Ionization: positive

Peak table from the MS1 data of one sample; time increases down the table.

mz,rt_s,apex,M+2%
558.278,121,2.9e3,-
203.033,122,5.1e3,-
236.999,122,4.4e3,-
154.991,122,6.1e3,-
326.144,122,4.1e3,-
126.992,122,4.7e3,-
390.186,123,3.0e3,-
472.242,123,1.0e4,7
201.124,123,3.3e3,-
404.212,123,3.0e3,-
255.598,123,3.0e3,-
247.128,123,8.6e3,-
273.058,123,8.2e3,-
137.046,123,6.2e3,-
311.124,124,1.0e4,-
276.181,124,1.2e4,-
295.128,124,3.4e3,-
395.906,125,4.5e3,-
468.743,125,3.8e3,-
145.005,126,2.9e3,-
302.199,126,2.9e3,-
172.072,126,1.0e4,-
242.100,127,1.1e4,-
233.077,127,6.5e3,-
129.536,127,5.1e3,-
150.050,127,4.6e3,-
299.090,127,4.0e3,-
276.075,127,3.7e3,-
195.123,127,8.4e3,-
138.542,127,5.7e3,-
261.064,127,3.1e3,-
152.070,128,8.2e3,-
232.930,128,5.3e3,-
218.974,128,4.8e3,-
334.113,128,9.7e3,-
180.086,128,4.9e3,-
350.085,128,2.9e3,-
236.999,128,4.5e3,-
252.071,129,1.3e4,-
456.242,129,3.5e3,-
201.124,129,3.4e3,-
220.023,129,3.2e3,-
247.128,129,1.8e4,-
236.070,129,6.8e3,-
118.123,129,6.3e3,-
339.068,129,2.9e3,-
298.042,130,6.6e3,-
431.534,130,1.0e4,-
218.151,130,7.4e3,-
424.206,130,3.5e3,-
347.195,130,3.3e3,-
274.965,130,3.1e3,-
255.010,130,3.0e3,-
232.154,130,9.7e3,-
635.799,130,3.3e3,-
218.977,131,4.7e3,-
368.209,131,3.0e3,-
408.885,132,5.6e3,-
209.127,132,4.9e3,-
457.130,132,4.6e3,-
126.102,132,3.0e3,-
389.238,132,3.6e3,-
70.013,132,6.0e3,-
201.044,132,5.8e3,-
202.014,132,5.4e3,-
129.979,132,4.0e3,-
255.010,133,3.5e3,-
173.081,133,7.9e3,-
195.064,133,5.0e3,-
334.160,133,4.5e3,-
297.168,133,9.6e3,-
272.933,133,6.7e3,-
147.036,133,4.0e3,-
228.103,134,9.8e3,-
254.135,134,6.6e3,-
344.181,134,3.8e3,-
139.018,134,9.0e3,-
554.302,134,4.3e3,-
312.122,134,3.5e3,-
485.356,134,6.3e3,-
585.289,134,4.4e3,-
243.184,134,3.0e3,-
173.929,134,2.9e3,-
272.936,135,6.9e3,-
504.280,135,3.3e3,-
226.040,135,7.6e3,-
420.258,135,2.9e3,-
185.019,135,1.1e4,-
244.050,135,4.5e3,-
169.045,135,4.4e3,-
210.059,135,3.7e3,-
229.152,136,8.6e3,-
391.228,136,7.4e3,-
270.191,136,4.3e3,-
296.135,136,4.6e3,-
328.187,137,5.3e3,-
239.966,137,5.9e3,-
500.923,137,4.7e3,-
262.133,138,8.2e3,-
236.999,138,4.6e3,-
239.149,138,9.9e3,-
588.820,138,3.8e3,-
353.218,138,3.4e3,-
298.096,138,1.7e4,-
257.979,138,6.2e3,-
544.059,138,6.2e3,-
136.062,138,6.1e3,-
543.813,138,5.1e3,-
588.568,138,4.1e3,-
277.103,138,3.9e3,-
375.190,138,3.4e3,-
562.066,138,3.1e3,-
725.074,138,3.0e3,-
571.059,138,5.7e3,-
230.141,138,5.5e3,-
571.309,138,5.0e3,-
561.814,138,4.8e3,-
375.185,138,4.4e3,-
494.261,138,4.3e3,-
570.806,138,4.0e3,-
740.379,138,4.0e3,-
494.011,138,3.4e3,-
600.306,138,2.9e3,-
740.629,138,2.9e3,-
592.512,139,1.1e4,-
592.710,139,8.9e3,-
592.308,139,6.8e3,-
592.915,139,4.4e3,-
502.264,139,4.1e3,-
551.559,139,7.1e3,-
569.316,139,6.0e3,-
551.311,139,5.5e3,-
569.074,139,5.3e3,-
735.074,139,3.5e3,-
447.990,139,6.0e3,-
551.320,139,3.7e3,-
597.312,139,2.9e3,-
448.498,139,2.9e3,-
346.223,140,1.5e4,-
615.126,140,9.9e3,-
615.327,140,8.0e3,-
448.239,140,5.3e3,-
614.923,140,5.3e3,-
615.531,140,4.5e3,-
348.177,140,3.6e3,-
596.987,140,3.4e3,-
267.022,140,3.4e3,-
301.074,140,2.9e3,-
229.155,140,1.2e4,-
341.013,140,4.2e3,-
302.196,140,3.5e3,-
273.071,140,3.1e3,-
115.055,140,2.1e4,-
289.049,140,1.8e4,-
142.065,140,1.5e4,-
130.065,140,1.4e4,-
229.152,140,1.1e4,-
145.084,140,8.8e3,-
306.040,140,8.3e3,-
160.076,140,6.2e3,-
373.000,140,5.9e3,-
586.296,140,5.8e3,-
284.071,140,5.5e3,-
622.326,140,5.4e3,-
586.549,140,4.6e3,-
302.080,140,4.0e3,-
622.076,140,3.9e3,-
91.054,140,3.6e3,-
116.057,140,3.6e3,-
498.066,140,3.4e3,-
290.056,140,3.2e3,-
389.202,141,3.7e3,-
261.143,141,1.9e4,-
416.248,141,5.6e3,-
474.756,141,3.2e3,-
586.053,141,3.1e3,-
590.310,141,1.2e4,-
654.337,141,5.2e3,-
472.453,141,3.7e3,-
590.806,141,3.7e3,-
472.655,141,2.9e3,-
566.889,142,1.9e4,-
708.106,142,1.6e4,-
567.092,142,1.4e4,-
566.690,142,1.3e4,-
708.860,142,9.6e3,-
590.063,142,8.2e3,-
717.843,142,7.1e3,-
574.682,142,6.2e3,-
529.280,142,6.1e3,-
574.281,142,5.7e3,-
567.489,142,4.2e3,-
654.086,142,4.2e3,-
717.591,142,4.2e3,-
574.881,142,3.6e3,-
590.818,142,3.5e3,-
472.253,142,3.5e3,-
574.480,142,7.8e3,-
567.294,142,7.5e3,-
529.026,142,5.3e3,-
705.032,142,3.0e3,-
386.627,142,1.7e4,-
734.298,142,1.5e4,12
475.258,142,3.6e3,-
405.601,142,3.4e3,-
441.331,143,1.2e4,-
577.261,143,8.9e3,-
187.180,143,6.0e3,-
281.113,143,1.1e4,-
221.172,143,9.7e3,-
272.933,143,6.6e3,-
418.226,143,5.5e3,-
718.370,143,4.5e3,-
228.594,143,4.5e3,-
475.507,143,3.3e3,-
682.037,143,6.3e3,-
332.181,143,2.9e3,-
231.907,143,5.4e3,-
561.535,144,7.4e3,-
561.291,144,6.7e3,-
748.045,144,3.2e3,-
437.260,144,1.0e4,-
692.042,144,8.1e3,-
561.284,144,7.9e3,-
619.314,144,3.6e3,-
570.773,144,3.0e3,-
618.814,144,1.0e4,-
618.562,144,7.4e3,-
500.766,144,3.7e3,-
628.302,144,3.3e3,-
564.795,144,3.1e3,-
590.301,145,4.7e3,-
412.560,145,3.8e3,-
390.187,145,6.1e3,-
262.150,145,4.8e3,-
132.101,145,4.4e3,-
676.083,145,8.4e3,-
362.191,145,3.2e3,-
622.314,145,3.2e3,-
244.117,145,3.0e3,-
676.338,146,1.0e4,-
272.936,146,6.7e3,-
718.309,146,6.0e3,16
548.864,146,3.7e3,-
685.824,146,3.5e3,-
487.513,146,3.1e3,-
321.128,146,3.1e3,-
279.092,146,7.0e3,-
378.634,146,6.2e3,-
558.288,146,5.2e3,-
558.038,146,3.9e3,-
283.175,146,1.9e4,-
231.910,146,5.8e3,-
662.332,146,4.1e3,-
129.979,146,4.0e3,-
255.945,147,1.3e4,-
155.154,147,5.8e3,-
239.966,147,6.3e3,-
257.979,147,5.9e3,-
362.639,147,4.0e3,-
89.507,147,3.4e3,-
316.210,147,8.0e3,-
236.070,147,4.9e3,-
218.977,148,4.9e3,-
274.968,148,2.9e3,-
437.727,148,4.7e3,-
126.991,149,4.9e3,-
278.027,149,3.1e3,-
662.998,149,3.3e3,-
244.155,149,8.3e3,-
279.096,149,6.6e3,-
301.119,149,5.7e3,-
176.554,149,4.9e3,-
384.771,149,1.4e4,-
760.879,150,1.3e4,-
174.021,150,6.2e3,-
779.851,150,6.1e3,-
532.888,150,4.6e3,-
507.591,150,3.3e3,-
399.922,150,3.0e3,-
768.537,150,2.9e3,-
520.241,150,2.0e4,-
771.868,150,4.7e3,-
423.222,150,3.8e3,-
515.252,150,3.6e3,-
269.126,151,1.3e4,-
344.181,151,6.1e3,-
247.144,151,3.0e3,-
302.926,151,3.0e3,-
198.941,151,1.7e4,-
188.919,151,1.3e4,-
231.907,151,1.0e4,-
350.833,151,8.1e3,-
259.994,151,7.9e3,-
280.099,151,7.3e3,-
100.112,151,6.6e3,-
120.080,151,6.3e3,-
216.951,151,4.0e3,-
361.869,151,3.2e3,-
167.013,151,1.7e4,-
585.374,151,9.6e3,-
293.188,152,3.5e3,-
339.071,152,3.2e3,-
295.129,152,2.0e4,-
510.584,152,1.2e4,-
166.086,152,3.1e3,-
177.954,152,6.2e3,-
529.296,152,3.4e3,-
560.256,153,7.5e3,-
130.159,153,6.0e3,-
820.902,153,5.8e3,-
667.327,153,3.0e3,-
839.871,153,2.8e3,-
344.227,153,1.8e4,-
599.916,153,6.2e3,-
500.096,153,5.5e3,-
691.496,153,4.4e3,-
691.650,153,3.6e3,-
806.580,153,3.2e3,-
600.114,154,9.0e3,-
365.154,154,4.2e3,-
600.517,154,4.1e3,-
500.262,154,6.4e3,-
653.326,154,3.2e3,-
372.220,154,3.8e3,-
236.999,155,5.1e3,-
358.198,155,1.3e4,-
526.292,155,3.4e3,-
526.045,155,3.0e3,-
147.036,155,4.1e3,-
246.170,156,2.0e4,-
544.778,156,6.1e3,-
792.417,156,1.4e4,-
221.166,156,1.1e4,-
771.232,156,7.5e3,-
628.000,156,7.4e3,-
627.831,156,6.2e3,-
777.056,156,3.9e3,-
753.393,156,3.9e3,-
538.425,156,3.7e3,-
628.333,156,3.2e3,-
627.661,156,3.1e3,-
753.191,156,3.1e3,-
578.051,156,2.8e3,-
993.906,156,2.1e4,-
678.926,156,2.1e4,-
660.632,156,1.9e4,-
679.354,156,1.9e4,-
834.746,156,1.9e4,-
715.359,156,1.8e4,-
834.249,156,1.8e4,-
791.911,156,1.7e4,-
770.567,156,1.6e4,-
771.069,156,1.4e4,-
994.104,156,1.3e4,-
715.643,156,1.3e4,-
578.304,156,1.3e4,-
594.435,156,1.0e4,-
578.431,156,9.9e3,-
661.201,156,9.8e3,-
594.565,156,9.5e3,-
660.487,156,8.5e3,-
578.176,156,8.1e3,-
678.783,156,7.4e3,-
770.401,156,6.9e3,-
924.873,156,6.2e3,-
840.894,156,6.2e3,-
661.348,156,6.0e3,-
950.484,156,5.8e3,-
679.642,156,5.7e3,-
831.751,156,5.6e3,-
924.478,156,5.1e3,-
715.929,156,5.0e3,-
619.193,156,5.0e3,-
619.071,156,4.8e3,-
950.090,156,4.8e3,-
925.075,156,4.1e3,-
798.235,156,4.1e3,-
997.902,156,4.0e3,-
776.897,156,3.9e3,-
713.367,156,3.5e3,-
998.296,156,3.2e3,-
950.884,156,3.1e3,-
538.565,156,3.1e3,-
798.738,156,3.1e3,-
782.237,156,3.0e3,-
789.068,156,3.0e3,-
838.579,156,3.0e3,-
993.305,156,2.0e4,-
715.499,156,1.7e4,-
661.064,156,1.5e4,-
715.214,156,1.3e4,-
621.072,156,1.3e4,-
621.824,156,1.1e4,-
679.494,156,1.1e4,-
670.924,156,1.1e4,-
782.575,156,1.0e4,-
671.065,156,9.6e3,-
594.186,156,8.1e3,-
993.098,156,7.9e3,-
